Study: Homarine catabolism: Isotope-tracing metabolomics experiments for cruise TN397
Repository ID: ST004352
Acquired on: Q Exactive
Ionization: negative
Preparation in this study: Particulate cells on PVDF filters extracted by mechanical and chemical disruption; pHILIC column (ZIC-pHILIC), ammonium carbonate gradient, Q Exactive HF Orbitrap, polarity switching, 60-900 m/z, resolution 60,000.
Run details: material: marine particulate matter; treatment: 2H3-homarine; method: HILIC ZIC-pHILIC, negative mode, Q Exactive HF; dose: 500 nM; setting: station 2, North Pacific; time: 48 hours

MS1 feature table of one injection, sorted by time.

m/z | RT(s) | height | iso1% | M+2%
141.0660 | 554 | 5.3e4 | - | -
293.1146 | 558 | 5.0e4 | - | -
182.0929 | 562 | 8.5e4 | - | -
480.9091 | 562 | 5.5e4 | - | -
175.0718 | 563 | 1.2e5 | - | -
216.0987 | 563 | 8.8e4 | - | -
131.0354 | 564 | 2.9e5 | - | -
173.0824 | 564 | 8.4e4 | - | -
133.0590 | 564 | 8.1e4 | - | -
108.0556 | 564 | 6.9e4 | - | -
216.0888 | 564 | 5.7e4 | - | -
200.0936 | 564 | 5.4e4 | - | -
188.0926 | 564 | 5.2e4 | - | -
61.0010 | 565 | 1.6e5 | - | -
140.9749 | 566 | 2.7e5 | - | -
95.9790 | 566 | 2.6e5 | - | -
61.0175 | 566 | 1.8e5 | - | -
130.0400 | 568 | 2.5e5 | - | -
61.0166 | 570 | 2.9e5 | - | -
76.9868 | 572 | 1.2e5 | - | -
99.0188 | 572 | 9.6e4 | - | -
259.1302 | 573 | 8.8e4 | - | -
114.0550 | 574 | 3.1e5 | - | -
286.9120 | 574 | 1.3e5 | - | -
162.0766 | 574 | 9.5e4 | - | -
125.9453 | 574 | 8.8e4 | - | -
232.9245 | 576 | 9.2e4 | - | -
180.0660 | 577 | 1.1e5 | - | -
140.9749 | 578 | 3.7e5 | - | -
157.0053 | 579 | 6.3e4 | - | -
61.0020 | 582 | 7.9e4 | - | -
205.0827 | 583 | 5.4e4 | - | -
318.0613 | 583 | 2.4e5 | 26 | 34
282.0845 | 583 | 1.8e5 | 20 | -
61.0173 | 584 | 2.0e5 | - | -
74.9390 | 587 | 4.0e5 | - | -
187.0972 | 587 | 9.9e4 | - | -
122.0349 | 588 | 9.7e4 | - | -
150.0552 | 588 | 6.7e4 | - | -
94.9239 | 591 | 3.5e5 | - | -
61.0166 | 591 | 2.3e5 | - | -
280.0596 | 591 | 6.4e4 | - | -
168.0328 | 592 | 8.4e4 | - | -
414.1633 | 594 | 9.5e4 | - | -
89.9685 | 594 | 4.1e5 | - | -
61.0010 | 594 | 1.2e5 | - | -
99.0188 | 594 | 7.3e4 | - | -
412.1477 | 597 | 5.7e4 | - | -
92.9269 | 598 | 5.4e5 | - | -
74.9390 | 598 | 4.4e5 | - | -
450.1401 | 598 | 1.7e5 | 24 | 52
189.0767 | 598 | 7.2e4 | - | -
96.9210 | 598 | 7.2e4 | - | -
250.0488 | 598 | 6.3e4 | - | -
61.0175 | 599 | 1.9e5 | - | -
143.0453 | 599 | 1.2e5 | - | -
198.0726 | 599 | 5.8e4 | - | -
105.0182 | 601 | 1.0e5 | - | -
89.9685 | 602 | 4.5e5 | - | -
168.0603 | 602 | 1.2e5 | - | -
144.0849 | 602 | 7.3e4 | - | -
177.0432 | 603 | 1.7e5 | - | -
149.0447 | 603 | 8.5e4 | - | -
166.0633 | 604 | 4.0e5 | - | -
202.0403 | 604 | 2.8e5 | - | -
125.9453 | 604 | 1.9e5 | - | -
257.9391 | 604 | 1.9e5 | - | -
159.0767 | 604 | 1.6e5 | - | -
155.0106 | 604 | 1.6e5 | - | -
94.9239 | 605 | 3.6e5 | - | -
204.0374 | 605 | 2.2e5 | - | -
179.0400 | 605 | 6.2e4 | - | -
215.0095 | 605 | 5.0e4 | - | -
289.0698 | 605 | 3.0e5 | 12 | 33
199.0373 | 605 | 8.9e4 | - | -
164.0379 | 606 | 1.2e5 | - | -
99.0188 | 606 | 9.3e4 | - | -
94.9239 | 607 | 3.6e5 | - | -
215.0325 | 607 | 5.4e4 | - | -
61.0166 | 609 | 2.1e5 | - | -
61.0174 | 611 | 1.1e5 | - | -
124.0063 | 613 | 2.1e5 | - | -
172.0277 | 613 | 7.3e4 | - | -
259.9362 | 613 | 6.2e4 | - | -
92.0243 | 614 | 4.9e5 | - | -
107.0433 | 614 | 2.3e5 | - | -
131.0354 | 614 | 2.2e5 | - | -
76.9869 | 614 | 1.3e5 | - | -
187.0608 | 614 | 1.1e5 | - | -
80.0243 | 614 | 8.7e4 | - | -
146.0814 | 617 | 7.3e4 | - | -
327.1201 | 618 | 1.4e5 | - | -
94.9239 | 619 | 3.5e5 | - | -
125.9453 | 619 | 2.3e5 | - | -
196.0741 | 619 | 8.3e4 | - | -
155.0204 | 620 | 7.7e4 | - | -
99.0188 | 621 | 5.2e4 | - | -
245.1141 | 624 | 1.2e5 | - | -
407.9892 | 626 | 1.3e5 | - | -
61.0010 | 626 | 9.3e4 | - | -
436.4880 | 626 | 7.2e4 | - | -
695.3334 | 626 | 6.2e4 | - | -
94.9239 | 626 | 3.5e5 | - | -
61.0174 | 627 | 1.4e5 | - | -
515.9926 | 627 | 1.1e5 | - | -
152.9950 | 627 | 1.1e5 | - | -
225.0167 | 627 | 5.4e4 | - | -
167.0203 | 628 | 4.5e5 | 7 | -
199.9697 | 628 | 1.2e5 | - | -
357.9816 | 629 | 8.1e4 | - | -
96.9590 | 629 | 7.7e4 | - | -
435.4895 | 629 | 7.1e4 | - | -
838.6727 | 629 | 5.3e4 | - | -
837.3410 | 629 | 5.2e4 | - | -
127.0503 | 630 | 2.1e5 | - | -
354.9860 | 630 | 2.0e5 | - | -
149.0446 | 630 | 1.5e5 | - | -
270.1117 | 630 | 1.3e5 | - | -
144.8688 | 630 | 9.2e4 | - | -
408.9877 | 630 | 8.2e4 | - | -
102.0549 | 630 | 6.4e4 | - | -
622.9977 | 630 | 6.3e4 | - | -
247.0556 | 631 | 4.0e5 | - | -
249.0682 | 631 | 9.7e4 | - | -
191.0557 | 631 | 7.6e4 | - | -
96.9210 | 631 | 7.5e4 | - | -
840.0036 | 631 | 5.3e4 | - | -
352.9891 | 631 | 5.3e4 | - | -
594.4992 | 631 | 5.3e4 | - | -
76.9868 | 631 | 5.1e4 | - | -
119.0894 | 632 | 3.2e5 | - | -
248.0616 | 632 | 1.7e5 | - | -
306.0884 | 632 | 8.5e4 | - | -
598.4934 | 632 | 7.2e4 | - | -
308.0853 | 632 | 6.4e4 | - | -
543.4930 | 632 | 5.8e4 | - | -
358.9802 | 633 | 9.8e4 | - | -
157.0359 | 633 | 5.1e4 | - | -
301.9828 | 634 | 3.0e5 | - | -
694.0023 | 634 | 5.9e4 | - | -
171.0057 | 634 | 5.9e4 | - | -
514.9943 | 634 | 5.9e4 | - | -
154.0266 | 634 | 5.7e4 | - | -
123.9482 | 635 | 2.9e5 | - | -
462.9898 | 635 | 2.3e5 | - | -
160.0607 | 635 | 2.2e5 | - | -
108.9187 | 635 | 2.1e5 | - | -
356.9831 | 635 | 2.0e5 | - | -
164.0861 | 635 | 1.7e5 | - | -
330.4814 | 635 | 1.6e5 | - | -
355.9845 | 635 | 1.6e5 | - | -
328.4843 | 635 | 1.5e5 | - | -
517.9899 | 635 | 8.9e4 | - | -
623.9968 | 635 | 8.3e4 | - | -
162.0733 | 635 | 7.0e4 | - | -
491.4886 | 635 | 6.5e4 | - | -
307.1037 | 635 | 6.1e4 | - | -
785.0034 | 635 | 5.8e4 | - | -
301.1406 | 635 | 5.1e4 | - | -
144.9690 | 636 | 3.8e5 | - | -
277.0930 | 636 | 1.6e5 | - | -
203.0556 | 636 | 1.5e5 | - | -
305.9769 | 636 | 1.1e5 | - | -
382.4863 | 636 | 1.1e5 | - | -
596.4964 | 636 | 7.6e4 | - | -
695.9993 | 636 | 5.5e4 | - | -
568.9962 | 636 | 5.4e4 | - | -
345.1305 | 637 | 2.6e5 | 17 | -
128.8911 | 637 | 2.4e5 | - | -
410.9848 | 637 | 6.1e4 | - | -
542.4945 | 637 | 5.3e4 | - | -
303.9798 | 638 | 2.3e5 | - | -
464.9866 | 638 | 1.9e5 | - | -
246.9822 | 638 | 1.6e5 | - | -
460.9926 | 638 | 1.5e5 | - | -
299.9856 | 638 | 1.5e5 | - | -
327.4858 | 638 | 9.4e4 | - | -
597.4950 | 638 | 9.3e4 | - | -
621.9991 | 638 | 8.4e4 | - | -
838.0066 | 638 | 7.8e4 | 48 | -
488.4930 | 638 | 7.7e4 | - | -
569.9944 | 638 | 6.4e4 | - | -
625.9932 | 638 | 5.9e4 | - | -
836.0090 | 638 | 5.7e4 | - | -
694.6678 | 638 | 5.3e4 | - | -
91.9655 | 638 | 1.3e5 | - | -
595.4980 | 638 | 7.8e4 | - | -
381.4876 | 638 | 6.5e4 | - | -
570.9931 | 638 | 5.7e4 | - | -
106.9216 | 639 | 2.1e5 | - | -
329.4829 | 639 | 1.9e5 | - | -
250.9764 | 639 | 1.8e5 | - | -
331.4801 | 639 | 1.2e5 | - | -
127.9424 | 639 | 1.1e5 | - | -
411.9833 | 639 | 1.0e5 | - | -
490.4898 | 639 | 9.4e4 | - | -
461.9912 | 639 | 9.1e4 | - | -
466.9839 | 639 | 7.6e4 | - | -
624.9949 | 639 | 6.7e4 | - | -
197.9727 | 640 | 5.0e5 | - | -
174.0765 | 640 | 4.8e5 | - | -
125.9453 | 640 | 3.0e5 | - | -
108.9187 | 640 | 2.0e5 | - | -
409.9862 | 640 | 1.6e5 | - | -
463.9878 | 640 | 1.1e5 | - | -
489.4912 | 640 | 9.2e4 | - | -
437.4866 | 640 | 8.4e4 | - | -
383.4846 | 640 | 7.6e4 | - | -
384.4832 | 640 | 7.1e4 | - | -
353.9877 | 640 | 6.7e4 | - | -
252.9734 | 640 | 6.4e4 | - | -
499.6573 | 640 | 5.2e4 | - | -
128.8911 | 642 | 3.3e5 | - | -
110.9157 | 642 | 7.0e4 | - | -
184.0068 | 643 | 2.4e5 | - | -
146.8658 | 643 | 1.0e5 | - | -
94.9239 | 645 | 3.7e5 | - | -
126.0021 | 647 | 3.7e5 | - | -
110.9249 | 647 | 1.7e5 | - | -
94.9239 | 648 | 3.7e5 | - | -
191.0192 | 648 | 2.0e5 | - | -
112.9220 | 648 | 1.2e5 | - | -
126.9025 | 648 | 7.5e4 | - | -
159.9833 | 648 | 7.2e4 | - | -
162.0768 | 648 | 6.6e4 | - | -
134.8825 | 648 | 5.3e4 | - | -
118.0499 | 649 | 6.0e5 | - | -
128.8911 | 649 | 5.5e5 | 13 | 102
132.8854 | 649 | 2.6e5 | - | -
190.0717 | 649 | 1.5e5 | - | -
232.9246 | 649 | 1.0e5 | - | -
99.0187 | 649 | 7.8e4 | - | -
189.0875 | 650 | 5.3e5 | 7 | -
286.9121 | 650 | 1.7e5 | - | -
100.9699 | 650 | 6.8e4 | - | -
330.9192 | 650 | 5.5e4 | - | -
210.9313 | 651 | 4.6e5 | - | -
181.9654 | 651 | 1.2e5 | - | -
209.9338 | 651 | 1.1e5 | - | -
305.0881 | 651 | 1.1e5 | - | -
247.0404 | 651 | 8.8e4 | - | -
134.8641 | 651 | 7.1e4 | - | -
231.0985 | 651 | 6.1e4 | - | -
155.9103 | 651 | 5.4e4 | - | -
130.9563 | 651 | 4.1e5 | - | -
61.0174 | 651 | 3.8e5 | - | -
79.9562 | 651 | 3.0e5 | - | -
122.0349 | 651 | 3.0e5 | - | -
78.9177 | 651 | 2.4e5 | - | -
249.0221 | 651 | 2.1e5 | - | -
107.0433 | 651 | 2.0e5 | - | -
132.9534 | 651 | 1.9e5 | - | -
84.0192 | 651 | 1.4e5 | - | -
136.8907 | 651 | 1.2e5 | - | -
92.9588 | 651 | 1.1e5 | - | -
378.1078 | 651 | 1.0e5 | - | -
140.0456 | 651 | 1.0e5 | - | -
88.0392 | 651 | 9.6e4 | - | -
179.0559 | 651 | 9.2e4 | - | -
119.0240 | 651 | 8.1e4 | - | -
152.0457 | 651 | 7.2e4 | - | -
135.8938 | 651 | 6.9e4 | - | -
202.0726 | 651 | 6.7e4 | - | -
166.0616 | 651 | 6.4e4 | - | -
125.0034 | 651 | 5.4e4 | - | -
201.0772 | 651 | 5.4e4 | - | -
139.0504 | 651 | 5.2e4 | - | -
134.8937 | 653 | 3.2e5 | - | -
181.0711 | 653 | 2.6e5 | - | -
204.0508 | 653 | 1.9e5 | - | -
128.0343 | 653 | 1.6e5 | - | -
172.0244 | 653 | 1.2e5 | - | -
125.0057 | 653 | 1.0e5 | - | -
169.8334 | 653 | 9.3e4 | - | -
167.8360 | 653 | 9.2e4 | - | -
132.8669 | 653 | 8.0e4 | - | -
74.9607 | 653 | 6.7e4 | - | -
108.9364 | 653 | 5.5e4 | - | -
175.0606 | 653 | 4.0e5 | 9 | -
61.1153 | 653 | 1.8e5 | - | -
271.0042 | 653 | 1.2e5 | - | -
185.0451 | 653 | 7.5e4 | - | -
288.1202 | 653 | 6.7e4 | - | -
171.8309 | 653 | 6.5e4 | - | -
228.0697 | 653 | 5.2e4 | - | -
128.0315 | 654 | 5.4e5 | - | -
101.0596 | 654 | 1.9e5 | - | -
297.9728 | 654 | 1.2e5 | - | -
216.0889 | 654 | 5.9e4 | - | -
330.0612 | 655 | 1.3e5 | - | -
61.9982 | 657 | 1.1e5 | - | -
76.0028 | 657 | 7.0e4 | - | -
259.9362 | 657 | 5.8e4 | - | -
90.9702 | 659 | 3.4e5 | - | -
120.0557 | 660 | 2.7e5 | - | -
161.0824 | 660 | 6.8e4 | - | -
107.0240 | 661 | 1.6e5 | - | -
160.0613 | 661 | 7.1e4 | - | -
95.9790 | 663 | 4.8e5 | - | -
134.9596 | 663 | 6.9e4 | - | -
154.0614 | 663 | 4.9e5 | - | -
61.0269 | 663 | 8.8e4 | - | -
165.0398 | 664 | 3.3e5 | - | -
95.9750 | 664 | 2.7e5 | - | -
321.0496 | 664 | 1.7e5 | - | -
97.9720 | 664 | 1.5e5 | - | -
214.0797 | 664 | 8.2e4 | - | -
193.0173 | 664 | 6.7e4 | - | -
145.0134 | 665 | 1.4e5 | - | -
232.9245 | 665 | 8.0e4 | - | -
194.9055 | 665 | 7.1e4 | - | -
174.9541 | 665 | 5.8e4 | - | -
61.0010 | 666 | 4.1e5 | - | -
235.9534 | 666 | 6.0e4 | - | -
167.0569 | 666 | 5.7e4 | - | -
61.0052 | 666 | 5.6e4 | - | -
166.0615 | 666 | 5.4e4 | - | -
122.0349 | 667 | 1.8e5 | - | -
138.0300 | 667 | 5.0e4 | - | -
101.0233 | 668 | 2.6e5 | - | -
154.9465 | 668 | 2.2e5 | - | -
237.1243 | 668 | 1.1e5 | - | -
187.0612 | 668 | 7.8e4 | - | -
146.0351 | 668 | 5.9e4 | - | -
280.1040 | 669 | 4.0e5 | 11 | -
228.0641 | 669 | 1.5e5 | - | -
173.9568 | 669 | 1.1e5 | - | -
171.1384 | 669 | 5.3e4 | - | -
72.9919 | 670 | 1.7e5 | - | -
250.1296 | 671 | 1.0e5 | - | -
312.1303 | 672 | 5.4e5 | - | -
215.0326 | 672 | 1.9e5 | - | -
286.1065 | 672 | 1.3e5 | - | -
332.1185 | 672 | 7.0e4 | - | -
91.0209 | 673 | 2.2e5 | - | -
237.0614 | 673 | 1.6e5 | - | -
236.1140 | 673 | 8.2e4 | - | -
82.9598 | 673 | 6.2e4 | - | -
85.0283 | 674 | 2.4e5 | - | -
130.0217 | 675 | 5.9e4 | - | -
331.1149 | 676 | 5.3e5 | - | -
191.0556 | 676 | 1.9e5 | - | -
287.1250 | 676 | 1.0e5 | - | -
217.0296 | 676 | 7.9e4 | - | -
313.1338 | 676 | 7.4e4 | - | -
178.0363 | 676 | 1.6e5 | - | -
145.0687 | 676 | 1.4e5 | - | -
202.0728 | 676 | 6.5e4 | - | -
61.0174 | 677 | 4.9e5 | - | -
61.0011 | 678 | 3.8e5 | - | -
107.0433 | 678 | 2.5e5 | - | -
135.0554 | 678 | 8.9e4 | - | -
133.0591 | 678 | 7.3e4 | - | -
123.0189 | 678 | 5.9e4 | - | -
160.0614 | 678 | 5.7e4 | - | -
174.0777 | 678 | 5.5e4 | - | -
139.0503 | 678 | 5.4e4 | - | -
319.0274 | 679 | 9.4e4 | - | -
142.0501 | 679 | 5.0e4 | - | -
173.0449 | 680 | 3.1e5 | - | -
120.0556 | 680 | 3.0e5 | - | -
127.0503 | 680 | 2.4e5 | - | -
99.0188 | 680 | 2.0e5 | - | -
241.0119 | 680 | 1.7e5 | - | -
92.9588 | 680 | 5.1e4 | - | -
305.0115 | 681 | 5.5e4 | - | -
167.0431 | 682 | 7.3e4 | - | -
129.0547 | 683 | 9.6e4 | - | -
117.0910 | 683 | 6.2e4 | - | -
159.0668 | 684 | 2.0e5 | - | -
113.0346 | 684 | 2.0e5 | - | -
89.0134 | 684 | 9.7e4 | - | -
184.0622 | 684 | 7.7e4 | - | -
163.0427 | 684 | 7.4e4 | - | -
140.0456 | 684 | 7.0e4 | - | -
108.0386 | 684 | 6.6e4 | - | -
162.0778 | 684 | 6.3e4 | - | -
161.0825 | 684 | 6.1e4 | - | -
201.0776 | 684 | 5.9e4 | - | -
135.9700 | 684 | 5.9e4 | - | -
104.0243 | 684 | 5.7e4 | - | -
185.0826 | 684 | 5.7e4 | - | -
200.0937 | 684 | 5.6e4 | - | -
210.0782 | 684 | 5.5e4 | - | -
158.0715 | 684 | 5.2e4 | - | -
205.0718 | 684 | 5.1e4 | - | -
115.0390 | 685 | 4.2e5 | - | -
118.0499 | 685 | 1.4e5 | - | -
87.0188 | 685 | 1.0e5 | - | -
219.0508 | 685 | 9.5e4 | - | -
76.0028 | 685 | 7.5e4 | - | -
193.0351 | 685 | 5.8e4 | - | -
116.0342 | 685 | 5.2e4 | - | -
138.0318 | 686 | 1.2e5 | - | -
119.0604 | 686 | 8.1e4 | - | -
76.9902 | 686 | 7.9e4 | - | -
168.0271 | 686 | 6.5e4 | - | -
136.0507 | 687 | 2.9e5 | - | -
133.0510 | 687 | 2.5e5 | - | -
174.0666 | 687 | 5.3e4 | - | -
